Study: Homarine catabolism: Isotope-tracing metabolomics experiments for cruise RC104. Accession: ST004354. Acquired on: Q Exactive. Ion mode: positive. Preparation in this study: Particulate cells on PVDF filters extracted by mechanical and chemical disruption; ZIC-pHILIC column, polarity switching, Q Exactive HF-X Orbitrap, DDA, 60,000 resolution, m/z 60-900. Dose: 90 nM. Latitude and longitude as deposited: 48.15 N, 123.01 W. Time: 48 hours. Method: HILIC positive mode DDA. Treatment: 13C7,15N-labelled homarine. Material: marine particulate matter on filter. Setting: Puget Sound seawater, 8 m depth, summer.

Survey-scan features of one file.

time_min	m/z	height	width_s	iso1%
5.57	209.052	2.0e4	62	-
5.57	172.152	1.1e4	16	-
5.57	136.048	1.0e4	18	-
5.57	242.158	9.5e3	173	-
5.57	143.027	9.3e3	38	-
5.57	344.298	8.9e3	27	-
5.59	175.107	1.4e4	33	-
5.59	186.185	1.1e4	155	-
5.59	247.165	8.4e3	111	-
5.59	82.865	7.6e3	68	-
5.61	60.058	1.1e4	17	-
5.61	313.143	1.0e4	13	-
5.61	262.143	8.2e3	14	-
5.61	272.258	7.8e3	14	-
5.64	492.323	3.2e4	191	-
5.64	235.080	1.4e4	199	-
5.64	216.020	1.3e4	48	-
5.64	240.170	1.1e4	23	-
5.64	174.136	1.0e4	10	-
5.64	278.202	8.7e3	57	-
5.64	227.139	7.9e3	18	-
5.64	316.188	7.7e3	23	-
5.66	138.025	1.9e4	8	-
5.66	165.070	1.3e4	16	-
5.66	192.174	1.3e4	37	-
5.66	276.155	1.2e4	27	-
5.68	125.038	2.2e4	34	-
5.68	184.064	1.2e4	24	-
5.68	278.211	1.0e4	173	-
5.68	268.126	9.8e3	37	-
5.68	135.102	9.5e3	14	-
5.71	319.054	2.8e4	71	-
5.71	273.253	1.7e4	20	-
5.71	355.368	1.4e4	19	-
5.71	324.216	1.2e4	26	-
5.71	362.899	1.0e4	49	-
5.71	141.073	9.6e3	11	-
5.71	83.257	9.3e3	70	-
5.71	324.073	9.2e3	41	-
5.71	79.042	8.7e3	15	-
5.73	146.108	2.1e4	13	-
5.73	199.180	1.9e4	20	-
5.73	371.326	1.5e4	13	-
5.73	166.050	1.2e4	26	-
5.73	312.229	1.2e4	16	-
5.73	68.050	1.2e4	17	-
5.73	86.080	8.8e3	122	-
5.75	246.144	4.6e4	79	-
5.75	148.993	4.2e4	72	-
5.75	126.066	4.0e4	33	-
5.75	137.970	1.8e4	8	-
5.75	253.118	1.6e4	13	-
5.75	177.054	1.6e4	9	-
5.75	60.058	1.3e4	6	-
5.75	94.053	1.3e4	102	-
5.75	229.199	1.3e4	17	-
5.75	202.107	1.1e4	17	-
5.77	138.085	2.3e4	14	-
5.77	358.233	1.1e4	27	-
5.78	146.532	3.2e4	7	-
5.78	180.044	2.7e4	27	-
5.78	288.289	1.5e4	10	-
5.78	293.895	1.4e4	48	-
5.80	84.048	2.2e4	8	-
5.80	164.136	2.0e4	24	-
5.80	73.085	1.6e4	24	-
5.80	330.059	1.5e4	20	-
5.80	138.073	1.3e4	13	-
5.83	171.080	3.9e4	22	-
5.83	156.049	3.6e4	17	-
5.83	289.107	1.8e4	20	-
5.83	315.300	1.7e4	28	-
5.83	211.107	1.6e4	11	-
5.85	290.268	2.1e4	99	-
5.85	99.071	1.4e4	8	-
5.85	138.037	1.3e4	8	-
5.87	176.035	6.6e4	24	-
5.87	124.041	2.5e4	23	-
5.90	138.084	5.4e4	12	-
5.90	285.200	3.6e4	55	-
5.90	436.342	2.4e4	11	-
5.90	138.026	2.0e4	9	-
5.92	137.903	2.3e4	11	-
5.92	60.058	1.1e4	8	-
5.94	67.042	2.3e4	22	-
5.94	221.095	2.2e4	20	-
5.96	138.024	6.0e4	8	-
5.96	144.621	3.3e4	12	-
5.96	261.120	3.0e4	14	-
5.96	195.123	2.6e4	23	-
5.97	212.143	5.9e4	74	-
5.97	117.066	2.7e4	16	-
5.97	176.018	2.2e4	10	-
5.97	192.009	2.0e4	11	-
5.99	520.354	2.7e4	48	-
6.01	137.969	5.5e4	30	-
6.01	137.047	2.6e4	10	-
6.03	146.052	6.3e4	10	-
6.03	146.054	4.0e4	8	-
6.03	137.970	3.7e4	12	-
